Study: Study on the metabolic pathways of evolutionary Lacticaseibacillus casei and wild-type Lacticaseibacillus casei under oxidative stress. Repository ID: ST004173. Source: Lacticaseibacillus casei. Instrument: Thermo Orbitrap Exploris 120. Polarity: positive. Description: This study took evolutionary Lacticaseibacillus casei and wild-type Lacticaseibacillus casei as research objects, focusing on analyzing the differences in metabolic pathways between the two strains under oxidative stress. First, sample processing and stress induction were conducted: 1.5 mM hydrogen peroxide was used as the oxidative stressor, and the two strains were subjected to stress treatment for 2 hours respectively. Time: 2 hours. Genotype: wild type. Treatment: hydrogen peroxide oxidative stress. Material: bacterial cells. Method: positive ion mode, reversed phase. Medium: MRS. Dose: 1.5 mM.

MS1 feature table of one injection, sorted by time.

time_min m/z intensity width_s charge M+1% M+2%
3.92 479.2966 2.8e6 2 - - -
3.92 936.5660 2.5e6 3 1 48 -
3.92 443.2723 2.0e6 6 - - -
3.93 515.3062 1.2e7 3 3 79 -
3.93 604.3632 7.3e6 3 3 57 -
3.93 530.6504 3.8e6 3 - - -
3.93 610.0379 3.4e6 3 3 102 -
3.93 526.6574 2.8e6 3 3 79 -
3.93 624.7133 2.1e6 3 3 135 -
3.93 686.4264 7.4e6 3 2 69 -
3.93 794.4694 6.6e6 3 2 70 -
3.93 669.3979 6.5e6 3 2 66 -
3.93 532.3326 4.5e6 3 3 74 -
3.93 621.3931 3.8e6 3 2 48 -
3.93 802.9824 3.7e6 3 2 107 -
3.93 813.9730 2.0e6 3 2 107 -
3.94 811.4954 1.2e7 3 2 74 -
3.94 529.9818 9.1e6 3 3 84 -
3.94 630.3899 5.5e6 3 3 89 -
3.94 677.9075 3.9e6 2 - - -
3.94 441.2231 2.7e6 2 - - -
3.94 541.3329 2.6e6 3 3 87 -
3.94 218.2114 2.4e6 2 - - -
3.94 937.0683 2.1e6 3 2 58 -
3.94 544.6572 8.9e6 3 3 74 -
3.94 708.4388 8.3e6 3 2 63 -
3.94 547.0085 6.2e6 3 3 84 -
3.94 613.3603 6.0e6 3 3 108 -
3.94 535.6573 4.0e6 3 3 80 -
3.94 816.4833 3.9e6 3 2 65 -
3.94 628.0380 3.8e6 3 3 133 -
3.94 556.0082 3.0e6 2 3 84 -
3.94 518.3352 2.0e6 2 - - -
3.94 825.9597 1.9e6 2 - - -
3.94 833.5091 6.4e6 3 2 95 -
3.94 691.4115 5.2e6 3 2 87 -
3.94 645.0644 3.9e6 3 3 96 -
3.94 550.3331 3.1e6 2 3 100 -
3.94 642.7135 2.7e6 3 3 108 -
3.94 824.9954 2.3e6 3 1 63 -
3.94 570.6838 2.2e6 3 3 72 -
3.94 633.7147 2.2e6 3 - - -
3.95 336.2100 6.5e6 3 2 39 -
3.95 561.6837 5.1e6 3 3 88 -
3.95 559.6671 4.8e6 3 3 59 -
3.95 648.3890 2.7e6 5 - - -
3.95 838.4961 2.4e6 3 2 69 -
3.95 671.4136 9.3e6 3 - - -
3.95 730.4519 6.4e6 3 2 76 -
3.95 855.5217 5.6e6 2 2 70 -
3.95 576.3595 4.7e6 3 3 88 -
3.95 713.4247 4.3e6 3 2 57 -
3.95 650.8980 2.7e6 6 - - -
3.95 565.0086 2.4e6 3 3 103 -
3.95 659.7400 2.3e6 3 3 100 -
3.95 665.4182 2.3e6 4 2 43 -
3.95 356.2181 2.1e6 3 - - -
3.95 722.4364 2.0e6 2 - - -
3.96 591.0347 4.3e6 3 3 91 -
3.96 574.0081 3.7e6 4 - - -
3.96 877.5353 3.1e6 3 2 85 -
3.96 735.4383 2.9e6 3 2 78 -
3.96 717.4388 2.2e6 6 - - -
3.96 695.4261 1.9e6 5 - - -
3.96 579.6837 1.9e6 3 3 68 -
3.96 752.4642 6.0e6 3 2 69 -
3.96 588.6834 2.6e6 5 3 101 -
3.96 673.4138 2.1e6 5 - - -
3.97 774.4778 4.4e6 3 2 78 -
3.97 605.7101 3.1e6 3 3 80 -
3.97 899.5481 2.0e6 2 2 70 -
3.97 757.4519 2.0e6 3 2 85 -
3.97 620.7201 2.0e6 2 - - -
3.98 81.5206 2.9e6 35 - - -
3.98 796.4906 3.1e6 3 2 76 -
4.01 526.2713 2.3e6 2 2 61 -
4.05 798.3927 2.8e6 2 1 43 14
4.05 163.1329 1.4e7 2 1 9 -
4.05 107.0703 3.2e6 2 - - -
4.05 399.6998 2.0e6 2 2 54 -
4.05 89.0598 2.0e6 2 - - -
4.06 185.1148 3.9e6 2 1 10 -
4.08 146.0601 2.5e6 2 1 10 -
4.09 90.5069 4.6e6 12 - - -
4.09 300.1448 2.2e6 2 1 15 -
4.09 177.0547 2.0e6 2 1 12 -
4.10 643.8475 2.5e6 3 2 78 -
4.11 102.0338 2.3e6 21 - - -
4.16 90.5070 5.3e6 4 - - -
4.16 227.1754 2.4e6 42 - - -
4.17 91.5047 2.5e6 15 - - -
4.17 183.0781 3.0e6 2 1 9 -
4.18 88.0757 4.9e6 87 - - -
4.19 301.2487 1.9e6 2 1 18 -
4.20 102.0339 2.5e6 3 - - -
4.22 89.5068 2.8e6 8 - - -
4.22 217.0777 2.2e6 2 1 15 -
4.23 329.2550 2.9e6 2 1 16 -
4.23 171.1493 2.0e6 3 1 9 -
4.24 224.1281 3.8e6 43 - - -
4.24 102.0339 2.5e6 5 - - -
4.25 90.5070 6.0e6 6 - - -
4.29 90.5070 6.6e6 2 - - -
4.29 325.2489 2.4e6 2 1 19 -
4.31 136.0758 3.0e6 2 1 8 -
4.32 309.0872 4.2e6 2 1 18 2
4.32 102.0339 2.6e6 1 - - -
4.33 90.5070 7.2e6 2 - - -
4.33 216.1959 2.1e6 2 1 14 -
4.34 90.5070 7.1e6 1 - - -
4.34 262.2378 5.1e6 2 1 14 -
4.34 102.0339 2.4e6 2 - - -
4.35 89.5068 2.7e6 18 - - -
4.37 102.0339 2.5e6 2 - - -
4.38 90.5070 7.8e6 3 - - -
4.38 247.1541 2.8e6 3 1 12 -
4.38 269.1360 5.2e6 3 1 13 -
4.38 245.0809 2.6e6 2 1 15 -
4.40 136.0758 5.0e6 2 1 9 -
4.40 110.0204 2.0e6 3 - - -
4.41 102.0339 2.3e6 1 - - -
4.41 90.5070 8.1e6 1 - - -
4.44 90.5069 9.6e6 2 - - -
4.44 83.0604 2.8e6 2 - - -
4.44 102.0338 2.6e6 3 - - -
4.45 91.5047 3.7e6 19 - - -
4.45 81.5206 2.6e6 13 - - -
4.46 266.1727 2.7e6 2 1 13 -
4.46 90.5069 8.8e6 2 - - -
4.46 83.0604 3.0e6 1 - - -
4.47 99.5123 4.2e6 26 - - -
4.48 173.1649 2.7e6 2 1 12 -
4.48 102.0339 2.4e6 4 - - -
4.49 295.2269 2.7e6 3 1 20 -
4.53 91.5046 4.1e6 2 - - -
4.54 90.5069 1.1e7 6 - - -
4.54 357.2861 5.2e6 2 1 19 4
4.56 91.5047 3.9e6 2 - - -
4.56 102.0338 2.3e6 9 - - -
4.58 318.3004 3.9e6 2 1 20 -
4.58 83.0604 2.7e6 5 - - -
4.60 943.5267 7.6e6 2 1 56 20
4.62 90.5069 1.2e7 2 - - -
4.62 99.5122 4.5e6 7 - - -
4.62 83.0604 2.6e6 2 - - -
4.63 163.0389 7.5e6 3 1 10 -
4.63 195.0651 2.8e6 2 1 10 -
4.63 101.0710 2.1e6 27 - - -
4.63 91.5046 4.5e6 6 - - -
4.63 83.0603 3.2e6 1 - - -
4.64 255.0763 3.7e6 2 1 14 -
4.64 110.0200 2.9e6 3 - - -
4.64 131.5335 5.1e6 15 - - -
4.64 379.3247 2.9e6 3 - - -
4.65 113.0170 3.1e6 1 - - -
4.65 112.5197 1.9e6 1 - - -
4.65 118.0862 6.7e6 1 - - -
4.65 422.3474 6.1e6 2 1 26 5
4.65 99.5121 5.1e6 1 - - -
4.65 83.0604 3.5e6 6 - - -
4.65 101.0709 2.3e6 2 - - -
4.65 100.5099 2.1e6 7 - - -
4.67 378.3213 1.2e7 3 - - -
4.67 99.5122 5.5e6 3 - - -
4.68 406.3526 5.0e6 2 1 27 -
4.68 110.0200 2.7e6 2 - - -
4.69 913.5154 2.9e6 2 1 53 19
4.70 102.0338 2.3e6 2 - - -
4.70 232.1331 8.1e6 9 1 17 -
4.70 288.2543 6.5e6 2 1 19 -
4.70 91.5046 4.9e6 5 - - -
4.70 301.2849 2.1e6 2 1 18 -
4.71 90.5069 1.3e7 5 - - -
4.71 81.5206 2.2e6 5 - - -
4.71 112.5198 1.9e6 2 - - -
4.71 100.5099 2.0e6 3 - - -
4.72 190.1226 7.5e6 2 1 12 -
4.72 272.2583 3.5e6 2 1 17 -
4.72 90.5069 1.3e7 1 - - -
4.72 118.0862 7.0e6 6 - - -
4.75 113.0166 3.7e6 6 - - -
4.76 332.3157 2.8e6 2 1 21 -
4.76 83.0604 3.8e6 5 - - -
4.76 199.1804 2.1e6 3 1 15 -
4.76 112.5199 1.9e6 2 - - -
4.76 100.5099 2.5e6 3 - - -
4.77 91.5046 5.1e6 1 - - -
4.77 149.0232 3.7e6 1 1 12 -
4.77 373.2736 2.5e6 2 1 29 -
4.77 118.0863 6.4e6 2 - - -
4.77 110.0202 2.9e6 3 - - -
4.78 223.0964 5.5e6 2 1 13 -
4.79 186.9810 2.8e6 82 - - -
4.80 184.9855 6.5e6 74 - - -
4.80 110.0200 3.0e6 1 - - -
4.80 238.1259 2.9e6 2 1 12 -
4.80 228.1957 1.1e7 4 1 14 -
4.80 112.5198 2.6e6 3 - - -
4.80 81.5206 2.0e6 8 - - -
4.81 91.5046 6.1e6 9 - - -
4.81 132.1019 3.3e6 154 - - -
4.81 100.5099 2.2e6 2 - - -
4.82 286.2739 2.7e6 3 1 27 -
4.82 332.3159 9.1e6 2 1 20 -
4.82 110.0200 3.3e6 4 - - -
4.83 99.5122 5.8e6 5 - - -
4.83 83.0604 2.9e6 3 - - -
4.84 385.3175 4.9e6 2 1 22 3
4.84 279.0934 4.9e6 3 1 18 -
4.86 302.2690 3.5e6 2 1 16 -
4.86 100.5099 1.9e6 3 - - -
4.87 110.0204 2.4e6 2 - - -
4.87 198.1852 8.1e6 2 1 12 -
4.88 286.2741 7.2e6 2 1 17 -
4.88 83.0604 2.6e6 1 - - -
4.89 118.0862 7.0e6 18 - - -
4.89 90.5069 1.4e7 3 - - -
4.89 83.0604 2.6e6 2 - - -
4.91 223.0636 2.0e6 2 - - -
4.92 83.0604 2.5e6 1 - - -
4.92 302.2691 3.2e6 3 1 18 -
4.93 83.0604 2.5e6 1 - - -
4.93 214.0896 1.0e7 2 1 11 4
4.94 158.1540 7.7e6 2 1 9 -
4.94 411.3332 2.1e6 2 1 21 -
4.95 225.1961 2.6e6 2 1 13 -
4.95 90.5069 1.4e7 4 - - -
4.96 357.2789 3.3e6 2 1 24 -
4.97 362.3266 4.3e6 2 1 24 -
4.97 211.0866 7.7e6 2 1 14 -
4.97 83.0604 2.9e6 4 - - -
4.97 100.5099 2.2e6 6 - - -
4.98 99.5122 5.6e6 13 - - -
4.98 346.3317 3.6e6 2 1 20 -
4.98 318.3004 1.5e7 2 1 19 2
4.98 258.2792 2.7e6 2 1 18 -
4.99 297.2424 1.4e7 4 1 21 2
4.99 110.0202 2.6e6 2 - - -
5.01 110.0200 2.8e6 5 - - -
5.01 91.5046 5.9e6 4 - - -
5.01 112.5199 2.2e6 11 - - -
5.02 90.5069 1.4e7 1 - - -
5.06 124.0869 2.0e6 6 - - -
5.07 172.1695 6.2e6 2 1 12 -
5.07 284.9108 2.7e6 61 1 13 40
5.07 112.5199 2.5e6 15 - - -
5.07 131.5335 7.6e6 26 - - -
5.07 99.5122 5.6e6 39 - - -
5.07 277.2161 3.2e6 4 1 16 -
5.07 83.0604 3.0e6 8 - - -
5.07 313.2374 2.7e6 2 1 22 -
5.08 295.2268 2.8e6 5 1 20 -
5.08 415.2116 3.4e6 2 1 26 -
5.10 91.5046 6.0e6 4 - - -
5.10 94.0451 5.1e6 1 - - -
5.10 73.5319 2.7e6 1 - - -
5.10 110.0200 5.9e6 7 1 16 -
5.10 89.5067 4.2e6 8 - - -
5.12 83.0604 2.8e6 6 - - -
5.12 100.5099 2.2e6 9 - - -
5.13 360.3472 3.5e6 2 1 22 -
5.13 91.5046 6.0e6 6 - - -
5.15 304.2999 9.6e6 2 1 22 3
5.17 312.2534 3.0e6 6 1 20 -
5.17 90.5069 1.5e7 1 - - -
5.18 314.3054 2.9e6 2 1 23 -
5.19 376.2595 1.4e7 2 1 23 4
5.19 421.3173 1.1e7 2 1 27 3
5.19 398.2414 5.4e6 2 1 25 4
5.19 387.1931 5.3e6 2 1 21 -
5.23 83.0604 2.8e6 3 - - -
5.23 215.1576 2.8e6 2 1 10 -
5.24 437.1935 8.8e6 3 1 25 4
5.24 846.4425 5.3e6 2 1 52 17
5.25 315.2531 3.6e6 2 1 18 -
5.26 90.5069 1.4e7 2 - - -
5.26 297.2425 1.2e7 5 1 21 3
5.26 330.3367 5.9e6 2 1 20 3
5.26 110.0200 2.8e6 2 - - -
5.26 227.1165 2.2e6 3 2 25 -
5.26 337.2351 2.1e6 4 1 26 -
5.27 346.3317 5.6e6 2 1 25 -
5.28 323.1466 3.9e6 4 1 17 -
5.28 318.1912 3.5e6 4 1 19 -
5.29 90.5070 1.4e7 3 - - -
5.29 91.5046 5.7e6 44 - - -
5.29 110.0201 3.1e6 1 - - -
5.34 90.5069 1.4e7 1 - - -
5.34 112.5199 2.3e6 29 - - -
5.34 234.1619 2.0e6 2 1 13 30
5.35 437.1935 6.7e6 3 1 29 5
5.35 846.4423 1.9e6 2 1 59 15
5.36 330.3003 2.1e6 2 1 21 -
5.37 241.1732 2.2e6 2 1 13 -
5.40 302.2690 1.9e6 3 - - -
5.44 177.1274 2.0e6 3 1 11 -
5.44 357.2789 5.3e6 2 1 26 4
5.45 170.0964 5.6e6 2 1 14 -
5.45 90.5069 1.3e7 3 - - -
5.47 302.2690 4.8e6 2 1 19 -
5.47 553.3822 2.4e6 8 - - -
5.50 90.5069 1.3e7 3 - - -
5.50 228.1242 2.9e6 2 2 26 -
5.50 293.2111 2.1e6 3 1 23 -
5.51 299.2580 1.2e7 2 1 19 3
5.51 281.2474 7.7e6 2 1 17 -
5.51 317.2687 2.0e6 2 1 24 -
5.52 440.4097 1.1e7 2 1 29 7
5.57 90.5069 1.2e7 4 - - -
5.57 306.2428 6.2e6 2 1 21 -
5.57 369.1826 3.1e6 2 1 22 -
5.57 386.2092 2.0e6 2 1 21 -
5.58 414.2405 2.8e6 2 1 22 -
5.59 339.2530 2.2e6 4 1 24 -
5.60 253.1798 9.9e6 2 1 18 -
5.61 384.3473 2.3e6 16 - - -
5.62 90.5069 1.1e7 4 - - -
5.65 437.3739 4.3e6 2 1 27 -
5.68 555.3978 2.1e6 6 2 57 -
5.69 912.6260 2.1e6 8 1 57 -
5.70 90.5069 1.1e7 80 - - -
5.73 267.1719 6.4e6 3 1 17 -
5.75 868.5994 2.7e6 6 1 47 -
5.75 533.3846 2.7e6 6 2 60 -
5.76 578.4260 2.2e6 3 1 33 -
5.77 402.3213 6.0e6 3 1 28 -
5.77 534.4009 4.5e6 3 1 34 7
5.77 539.3555 3.5e6 3 1 33 10
5.78 446.3476 1.3e7 3 1 27 4
5.78 429.2481 1.2e7 2 1 23 5
5.78 451.3029 1.0e7 3 1 27 5
5.78 490.3738 9.7e6 3 1 31 5
5.78 407.2767 9.4e6 3 1 24 4
5.78 474.3790 6.9e6 3 1 28 4
5.78 495.3292 5.6e6 2 1 31 5
5.78 430.3526 5.3e6 4 1 30 7
5.78 518.4051 4.3e6 2 1 31 -
5.78 517.3135 2.5e6 2 1 36 -
5.78 561.3399 2.0e6 2 1 37 -
5.78 512.3567 1.9e6 2 1 31 -
5.79 277.2162 2.1e6 5 1 25 -
5.80 431.3831 3.7e6 40 - - -
5.80 235.1692 8.2e6 2 1 18 -
5.81 824.5731 2.4e6 7 - - -
5.81 249.1849 3.7e6 2 1 18 -
5.81 511.3714 2.3e6 6 2 57 -
5.81 295.2268 3.4e6 9 1 20 -
5.84 414.3579 2.1e6 2 1 28 -
5.84 312.2534 2.6e6 3 1 19 -
5.86 572.4370 2.4e6 2 1 29 -
5.87 568.4574 4.7e6 2 1 36 10
5.87 528.4109 3.7e6 2 1 30 -
5.89 484.3846 4.8e6 2 1 25 7
5.89 440.3583 3.4e6 2 1 26 -
5.91 396.3321 3.0e6 2 1 24 -
5.91 916.6573 2.9e6 6 1 50 19
5.91 401.2876 2.1e6 2 1 26 -
5.92 284.2948 2.6e6 5 1 22 -
5.93 538.5195 3.7e6 39 - - -
5.96 279.2319 5.7e6 3 1 19 -
5.96 872.6310 4.4e6 5 1 46 16
5.96 297.2425 5.3e6 3 1 20 -
6.00 330.3004 2.7e6 2 1 20 -
6.01 149.0232 7.7e6 1 - - -
6.01 828.6047 5.2e6 5 1 48 17
6.02 210.0672 2.0e6 3 2 26 -
6.03 209.0695 5.0e6 2 2 25 -
6.03 229.5827 2.4e6 2 2 28 -
6.03 327.6322 2.2e6 2 2 38 -
6.03 833.5607 2.0e6 6 - - -
6.05 784.5811 8.3e6 7 1 46 -
6.05 789.5342 2.6e6 4 1 48 -
6.07 475.3454 9.6e6 27 1 41 -
6.07 637.4323 2.1e6 4 2 66 -
6.10 272.2583 7.7e6 4 1 17 -
6.10 615.4192 2.7e6 4 2 64 -
6.10 617.8966 2.2e6 5 2 73 -
6.10 740.5536 5.4e6 5 1 42 9
6.10 593.4059 2.4e6 5 2 80 -
6.11 745.5081 2.2e6 5 1 51 15
6.11 595.8833 2.3e6 4 2 55 -
6.12 228.2321 3.3e6 2 1 16 -
6.12 571.3925 1.9e6 4 1 16 -
6.14 696.5259 4.6e6 5 1 41 10
6.15 701.4813 2.0e6 4 - - -
6.15 265.2525 1.2e7 2 1 20 -
6.15 226.1589 4.6e6 2 1 17 -
6.15 324.2897 2.9e6 2 1 26 -
6.15 247.2419 2.2e6 2 1 24 -
6.19 652.4995 3.0e6 5 1 44 11
6.23 338.3417 9.1e6 7 1 24 -
6.23 608.4738 2.0e6 4 1 36 -
6.24 957.6152 2.1e6 12 1 66 -
6.26 938.5817 2.5e6 11 2 65 -
6.26 916.5682 3.6e6 11 - - -
6.26 936.6057 2.0e6 11 - - -
6.27 914.0910 4.2e6 11 1 27 -
6.28 850.0271 6.7e6 12 - - -
6.28 935.6020 3.0e6 10 2 107 -
6.28 938.0793 2.5e6 11 - - -
